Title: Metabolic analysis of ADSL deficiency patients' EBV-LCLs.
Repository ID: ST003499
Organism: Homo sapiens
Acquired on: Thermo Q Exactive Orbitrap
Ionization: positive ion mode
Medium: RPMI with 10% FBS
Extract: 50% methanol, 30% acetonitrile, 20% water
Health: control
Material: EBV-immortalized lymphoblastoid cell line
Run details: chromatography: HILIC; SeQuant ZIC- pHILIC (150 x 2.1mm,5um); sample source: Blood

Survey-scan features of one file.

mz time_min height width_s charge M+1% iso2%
158.101 6.44 7.6e5 20 - - -
442.072 6.44 6.6e5 29 1 10 101
250.051 6.44 5.9e5 25 - - -
192.074 6.44 3.6e5 20 - - -
311.074 6.44 3.1e5 10 - - -
445.165 6.44 2.8e5 15 - - -
98.060 6.44 2.5e5 9 - - -
294.032 6.44 1.1e5 24 - - -
333.056 6.46 2.6e5 10 - - -
275.952 6.46 2.3e5 13 - - -
82.945 6.46 1.3e5 29 - - -
297.079 6.46 9.3e4 26 - - -
498.281 6.49 3.6e5 26 - - -
196.011 6.49 1.8e5 9 - - -
154.026 6.49 1.1e5 24 - - -
245.150 6.51 9.4e4 15 - - -
309.148 6.53 7.7e5 20 - - -
253.116 6.53 6.4e5 18 - - -
115.767 6.53 2.3e5 13 - - -
370.164 6.53 1.8e5 10 - - -
255.967 6.53 1.0e5 19 - - -
232.137 6.55 2.0e5 18 - - -
80.049 6.57 2.0e5 45 - - -
118.077 6.59 8.4e5 25 - - -
354.202 6.59 7.8e5 31 - - -
71.069 6.59 4.5e5 9 - - -
116.089 6.59 4.3e5 13 - - -
198.089 6.59 2.3e5 8 - - -
306.181 6.59 2.0e5 11 - - -
101.107 6.59 1.3e5 36 - - -
114.092 6.61 8.3e5 25 - - -
156.102 6.63 2.9e5 26 - - -
252.144 6.63 2.0e5 23 - - -
171.117 6.63 8.5e4 16 - - -
212.085 6.65 2.9e5 18 - - -
212.064 6.65 8.5e4 9 - - -
168.069 6.65 8.2e4 10 - - -
196.080 6.67 2.3e5 14 - - -
90.091 6.70 7.6e5 20 - - -
116.087 6.70 5.4e5 18 - - -
277.949 6.70 1.6e5 6 - - -
349.994 6.70 1.5e5 6 - - -
125.084 6.70 1.3e5 11 - - -
780.633 6.70 8.4e4 18 - - -
282.120 6.72 2.4e5 19 - - -
217.993 6.72 1.5e5 30 - - -
240.171 6.72 1.3e5 5 - - -
173.092 6.72 1.2e5 11 - - -
253.970 6.74 2.2e5 6 - - -
146.081 6.74 2.1e5 25 - - -
158.081 6.74 1.6e5 15 - - -
364.342 6.74 1.4e5 9 - - -
383.218 6.74 1.2e5 20 - - -
171.096 6.76 1.4e5 15 - - -
202.107 6.76 1.0e5 19 - - -
452.395 6.78 2.1e5 170 - - -
203.103 6.78 1.0e5 20 - - -
198.011 6.80 2.2e5 42 - - -
215.094 6.80 1.4e5 39 - - -
537.166 6.80 1.0e5 10 - - -
257.136 6.80 8.3e4 11 - - -
111.044 6.80 7.9e4 14 - - -
204.123 6.82 2.0e5 10 - - -
186.076 6.82 1.6e5 20 - - -
152.057 6.82 1.5e5 11 - - -
206.140 6.82 1.4e5 41 - - -
166.086 6.82 1.4e5 58 - - -
130.050 6.82 1.2e5 11 - - -
204.087 6.82 1.2e5 21 - - -
391.284 6.82 1.1e5 20 - - -
162.076 6.82 9.4e4 9 - - -
129.066 6.82 9.0e4 14 - - -
246.134 6.82 8.3e4 11 - - -
86.096 6.84 3.4e5 9 - - -
273.167 6.84 2.3e5 20 - - -
229.141 6.84 1.2e5 10 - - -
212.106 6.86 2.2e5 15 - - -
284.099 6.86 2.1e5 15 - - -
212.127 6.86 1.6e5 10 - - -
198.113 6.86 1.2e5 15 - - -
212.087 6.88 2.9e5 31 - - -
148.087 6.88 2.2e5 112 - - -
276.196 6.88 9.2e4 18 - - -
212.109 6.88 8.5e4 16 - - -
255.101 6.90 3.2e5 33 - - -
714.027 6.93 1.9e5 34 - - -
98.984 6.93 1.7e5 16 - - -
158.092 6.95 8.1e5 24 1 9 -
122.081 6.95 3.0e5 11 - - -
345.003 6.99 9.0e4 30 - - -
118.123 7.01 1.3e5 16 - - -
553.059 7.05 4.2e5 21 - - -
607.061 7.05 3.8e5 25 - - -
658.066 7.05 2.7e5 26 - - -
343.006 7.05 1.1e5 29 - - -
874.072 7.05 1.1e5 26 - - -
662.060 7.07 2.3e5 24 - - -
395.048 7.07 1.8e5 26 - - -
556.054 7.07 1.6e5 20 - - -
445.055 7.07 1.6e5 19 - - -
447.051 7.07 1.1e5 23 - - -
708.073 7.07 7.9e4 23 - - -
444.057 7.09 9.4e5 26 - - -
448.051 7.09 6.9e5 28 - - -
712.067 7.09 6.4e5 24 - - -
552.061 7.09 5.3e5 24 - - -
285.047 7.09 4.3e5 25 - - -
442.060 7.09 3.7e5 26 - - -
450.048 7.09 2.7e5 26 - - -
656.069 7.09 1.8e5 26 - - -
603.067 7.09 1.8e5 28 - - -
872.076 7.09 1.1e5 16 - - -
336.053 7.11 6.5e5 24 - - -
342.044 7.11 4.6e5 26 - - -
452.045 7.11 8.9e4 23 - - -
554.058 7.14 5.4e5 21 1 46 -
391.054 7.14 4.2e5 24 - - -
179.041 7.14 3.5e5 25 - - -
720.018 7.14 3.4e5 39 - - -
716.024 7.14 3.3e5 35 - - -
505.048 7.14 1.6e5 23 - - -
79.007 7.14 1.4e5 25 - - -
181.038 7.14 1.3e5 24 - - -
419.552 7.14 1.2e5 18 - - -
724.013 7.14 1.2e5 30 - - -
79.006 7.14 1.1e5 24 - - -
707.076 7.16 9.0e5 26 - - -
497.060 7.16 8.9e5 26 - - -
718.021 7.16 4.8e5 35 - - -
393.050 7.16 3.9e5 28 - - -
605.064 7.16 3.7e5 23 1 47 -
177.043 7.16 3.5e5 25 - - -
722.016 7.16 2.4e5 34 - - -
79.229 7.16 1.9e5 24 - - -
723.051 7.16 1.4e5 30 - - -
79.228 7.16 1.4e5 24 - - -
418.553 7.16 1.4e5 10 - - -
664.057 7.16 1.3e5 20 - - -
608.059 7.16 1.1e5 20 - - -
873.075 7.16 1.1e5 16 - - -
289.041 7.16 9.4e4 21 - - -
501.054 7.18 9.0e5 28 - - -
503.051 7.18 4.4e5 25 - - -
551.062 7.18 3.5e5 21 - - -
495.063 7.18 3.2e5 26 - - -
287.044 7.18 2.7e5 23 - - -
609.058 7.18 2.5e5 21 1 23 42
79.451 7.18 1.4e5 24 - - -
79.450 7.18 1.0e5 24 - - -
504.012 7.18 8.4e4 31 - - -
200.008 7.18 8.2e4 30 - - -
721.055 7.20 5.3e5 30 - - -
660.064 7.20 2.9e5 30 - - -
283.050 7.20 2.4e5 28 - - -
389.056 7.20 1.9e5 26 - - -
153.102 7.20 9.9e4 10 - - -
339.048 7.20 9.8e4 13 - - -
550.064 7.22 3.0e5 21 - - -
156.984 7.22 9.1e4 36 - - -
875.071 7.22 8.7e4 20 - - -
557.052 7.22 8.2e4 15 - - -
181.097 7.24 1.2e5 28 - - -
199.108 7.26 6.1e5 24 - - -
216.134 7.26 1.0e5 24 - - -
229.155 7.26 8.7e4 33 - - -
88.076 7.30 9.1e5 8 - - -
212.105 7.30 2.3e5 13 - - -
193.134 7.30 1.9e5 129 - - -
203.053 7.30 1.1e5 10 - - -
90.055 7.30 8.3e4 26 - - -
218.110 7.30 8.3e4 16 - - -
257.149 7.32 2.4e5 166 - - -
199.072 7.32 1.3e5 8 - - -
284.004 7.32 1.1e5 14 - - -
212.109 7.32 1.1e5 14 - - -
220.118 7.32 9.1e4 19 - - -
401.247 7.32 8.9e4 25 - - -
128.071 7.35 6.0e5 19 1 9 -
256.166 7.35 3.3e5 50 - - -
164.116 7.35 2.5e5 8 - - -
139.050 7.35 2.0e5 9 - - -
391.284 7.35 1.9e5 18 - - -
147.044 7.35 1.8e5 19 - - -
228.123 7.35 1.7e5 85 - - -
190.127 7.35 1.4e5 21 - - -
144.064 7.35 1.2e5 14 - - -
130.050 7.35 1.0e5 10 - - -
264.159 7.35 8.8e4 11 - - -
91.054 7.35 8.3e4 25 - - -
182.092 7.35 8.1e4 16 - - -
261.121 7.37 4.7e5 131 1 10 -
162.105 7.37 3.6e5 10 - - -
123.055 7.37 3.5e5 127 - - -
315.158 7.37 3.4e5 13 - - -
313.176 7.37 2.6e5 142 - - -
292.035 7.37 2.4e5 14 - - -
280.165 7.37 1.7e5 26 - - -
298.097 7.37 1.7e5 52 - - -
250.988 7.37 1.5e5 91 - - -
780.632 7.37 1.1e5 18 - - -
288.225 7.37 1.1e5 33 - - -
262.144 7.37 9.0e4 18 - - -
360.213 7.37 8.9e4 6 - - -
220.182 7.37 8.9e4 31 - - -
196.865 7.37 8.4e4 11 - - -
294.032 7.37 8.4e4 11 - - -
223.096 7.37 7.9e4 16 - - -
98.984 7.39 2.6e5 13 - - -
226.045 7.39 1.5e5 20 - - -
235.154 7.39 1.3e5 8 - - -
342.202 7.39 1.3e5 13 - - -
198.862 7.39 1.3e5 10 - - -
232.128 7.39 1.0e5 25 - - -
349.994 7.39 9.9e4 14 - - -
82.945 7.39 9.8e4 14 - - -
117.091 7.39 9.3e4 24 - - -
409.949 7.39 8.7e4 6 - - -
351.991 7.39 8.2e4 10 - - -
123.078 7.41 1.4e5 16 - - -
244.118 7.41 1.2e5 15 - - -
306.181 7.41 1.1e5 10 - - -
223.169 7.41 9.4e4 18 - - -
80.131 7.41 8.3e4 18 - - -
241.155 7.43 6.6e5 171 - - -
215.125 7.43 3.2e5 20 - - -
123.044 7.43 3.0e5 19 - - -
332.185 7.43 2.8e5 131 1 27 -
223.108 7.43 2.0e5 18 - - -
119.049 7.43 1.7e5 19 - - -
213.123 7.43 1.7e5 23 - - -
216.123 7.43 1.2e5 16 - - -
107.070 7.43 1.2e5 20 - - -
126.091 7.43 9.8e4 26 - - -
261.160 7.43 9.7e4 11 - - -
142.117 7.43 9.3e4 16 - - -
196.097 7.43 9.0e4 14 - - -
183.078 7.43 8.7e4 11 - - -
206.081 7.43 7.9e4 19 - - -
179.107 7.43 7.9e4 8 - - -
162.136 7.45 1.2e5 11 - - -
177.055 7.45 1.2e5 8 - - -
200.128 7.45 1.1e5 69 - - -
162.124 7.45 1.1e5 25 - - -
138.091 7.45 1.0e5 9 - - -
275.258 7.45 9.9e4 11 - - -
150.055 7.45 9.2e4 16 - - -
268.154 7.45 9.0e4 26 - - -
200.059 7.45 8.1e4 6 - - -
151.097 7.47 3.8e5 214 - - -
134.081 7.47 2.0e5 39 - - -
185.092 7.47 1.5e5 126 - - -
122.067 7.47 1.4e5 10 - - -
183.102 7.47 1.1e5 18 - - -
149.071 7.47 1.0e5 10 - - -
118.065 7.47 9.0e4 21 - - -
102.091 7.49 3.2e5 82 - - -
98.984 7.49 2.9e5 13 - - -
252.997 7.49 2.6e5 147 - - -
144.066 7.49 1.4e5 33 - - -
237.170 7.49 1.1e5 15 - - -
165.102 7.49 9.5e4 8 - - -
227.139 7.49 8.6e4 14 - - -
168.102 7.49 8.4e4 11 - - -
153.091 7.49 8.2e4 24 - - -
163.110 7.51 2.5e5 26 - - -
180.159 7.51 1.6e5 19 - - -
180.102 7.51 1.2e5 114 - - -
153.066 7.51 8.8e4 18 - - -
101.074 7.51 8.5e4 20 - - -
162.106 7.53 5.5e5 20 - - -
162.122 7.53 2.0e5 25 - - -
139.050 7.53 1.7e5 9 - - -
162.057 7.53 1.7e5 23 - - -
248.027 7.53 9.8e4 9 - - -
162.118 7.55 3.9e5 25 - - -
167.107 7.55 1.1e5 47 - - -
162.132 7.58 2.4e5 14 - - -
162.107 7.60 4.6e5 14 - - -
162.171 7.60 1.1e5 15 - - -
172.170 7.60 8.4e4 68 - - -
192.087 7.60 8.0e4 8 - - -
364.342 7.62 1.4e5 125 - - -
162.076 7.62 1.0e5 13 - - -
146.111 7.64 1.5e5 13 - - -
191.093 7.64 1.4e5 120 - - -
191.082 7.64 1.0e5 28 - - -
312.193 7.64 8.4e4 18 - - -
162.094 7.66 1.3e5 6 - - -
358.050 7.66 1.2e5 37 - - -
254.139 7.66 1.1e5 85 - - -
200.201 7.66 9.5e4 26 - - -
144.102 7.68 7.5e5 8 - - -
208.108 7.68 2.4e5 134 - - -
140.071 7.68 9.9e4 21 - - -
102.068 7.68 9.1e4 16 - - -
87.044 7.68 9.0e4 29 - - -
81.045 7.70 7.7e5 175 - - -
95.060 7.70 6.3e5 176 - - -
99.055 7.70 3.3e5 141 - - -
102.128 7.70 3.2e5 111 - - -
161.092 7.70 2.9e5 25 - - -
142.086 7.70 1.9e5 126 - - -
270.181 7.70 1.8e5 102 - - -
142.123 7.70 1.2e5 14 - - -
483.409 7.70 9.7e4 18 - - -
107.060 7.70 9.5e4 115 - - -
540.447 7.70 9.2e4 90 - - -
181.122 7.70 8.0e4 18 - - -
229.141 7.72 1.1e5 15 - - -
128.107 7.72 9.6e4 14 - - -
101.060 7.74 1.5e5 15 - - -
211.144 7.74 1.0e5 38 - - -
89.060 7.74 7.9e4 63 - - -
249.135 7.77 3.0e5 139 - - -
207.159 7.77 2.2e5 151 - - -
215.175 7.77 9.3e4 24 - - -
171.105 7.77 8.6e4 13 - - -
203.139 7.77 8.1e4 37 - - -
186.222 7.79 8.3e4 43 - - -
279.101 7.79 8.2e4 16 - - -
126.066 7.79 8.0e4 13 - - -
146.113 7.81 1.6e5 16 - - -
212.128 7.81 1.1e5 14 - - -
262.144 7.83 8.8e4 30 - - -
98.984 7.85 3.1e5 16 - - -
146.123 7.85 1.3e5 24 - - -
512.416 7.85 1.0e5 73 - - -
127.087 7.87 2.7e5 174 - - -
147.022 7.87 9.3e4 24 - - -
146.124 7.89 1.3e5 20 - - -
252.159 7.91 8.7e4 16 - - -
197.117 7.93 9.8e4 47 - - -
198.185 7.98 1.1e5 120 - - -
140.070 7.98 1.1e5 9 - - -
439.382 8.00 9.3e4 64 - - -
151.087 8.00 8.1e4 63 - - -
255.101 8.02 6.1e5 20 - - -
247.079 8.02 1.7e5 21 - - -
156.138 8.02 1.4e5 95 - - -
170.118 8.02 1.4e5 117 - - -
290.161 8.02 1.3e5 52 - - -
171.105 8.02 1.0e5 29 - - -
101.067 8.02 8.6e4 58 - - -
346.032 8.04 1.9e5 129 - - -
405.200 8.06 4.5e5 114 - - -
210.017 8.06 1.8e5 18 - - -
214.117 8.06 8.4e4 62 - - -
336.311 8.06 8.3e4 91 - - -
205.108 8.08 1.8e5 137 - - -
315.981 8.08 8.1e4 16 - - -
214.107 8.08 7.9e4 44 - - -
224.186 8.08 7.9e4 29 - - -
188.035 8.10 6.0e5 16 - - -
149.027 8.10 3.7e5 16 - - -
222.170 8.10 1.4e5 103 - - -
171.121 8.10 9.6e4 15 - - -
250.010 8.12 9.3e4 20 - - -
273.134 8.12 8.5e4 46 - - -
179.128 8.14 8.0e4 26 - - -
610.184 8.16 1.4e5 96 - - -
168.066 8.16 1.0e5 66 - - -
98.984 8.23 2.8e5 22 - - -
272.150 8.23 1.7e5 120 - - -
186.113 8.23 1.2e5 105 - - -
242.158 8.23 9.9e4 75 - - -
279.159 8.25 3.1e5 140 - - -
343.234 8.25 1.4e5 23 - - -
212.081 8.25 1.3e5 35 - - -
140.071 8.25 1.3e5 10 - - -
256.175 8.25 1.2e5 87 - - -
126.091 8.25 1.1e5 19 - - -
156.102 8.27 1.7e5 34 - - -
269.040 8.29 2.2e5 15 - - -
247.129 8.29 1.6e5 32 - - -
139.050 8.29 1.6e5 49 - - -
291.022 8.29 1.5e5 16 - - -
286.201 8.29 1.1e5 96 - - -
112.076 8.31 1.2e5 71 - - -
239.089 8.33 1.2e5 90 - - -
172.120 8.33 9.0e4 24 - - -
204.123 8.35 1.5e5 28 - - -
306.181 8.35 1.0e5 58 - - -
228.269 8.35 1.0e5 44 - - -
337.177 8.35 9.6e4 59 - - -
400.244 8.38 3.4e5 149 - - -
98.984 8.40 3.3e5 14 - - -
197.089 8.40 3.2e5 19 - - -
102.068 8.40 1.2e5 51 - - -
406.203 8.40 1.2e5 114 - - -
153.066 8.40 8.4e4 42 - - -
198.112 8.42 1.5e5 136 - - -
171.120 8.42 1.0e5 51 - - -
220.182 8.42 9.0e4 75 - - -
786.163 8.42 8.3e4 15 - - -
570.457 8.42 8.1e4 66 - - -
276.196 8.44 2.0e5 132 - - -
202.922 8.44 1.0e5 44 - - -
269.111 8.46 9.5e4 39 - - -
383.217 8.48 1.7e5 144 - - -
228.084 8.48 1.3e5 43 - - -
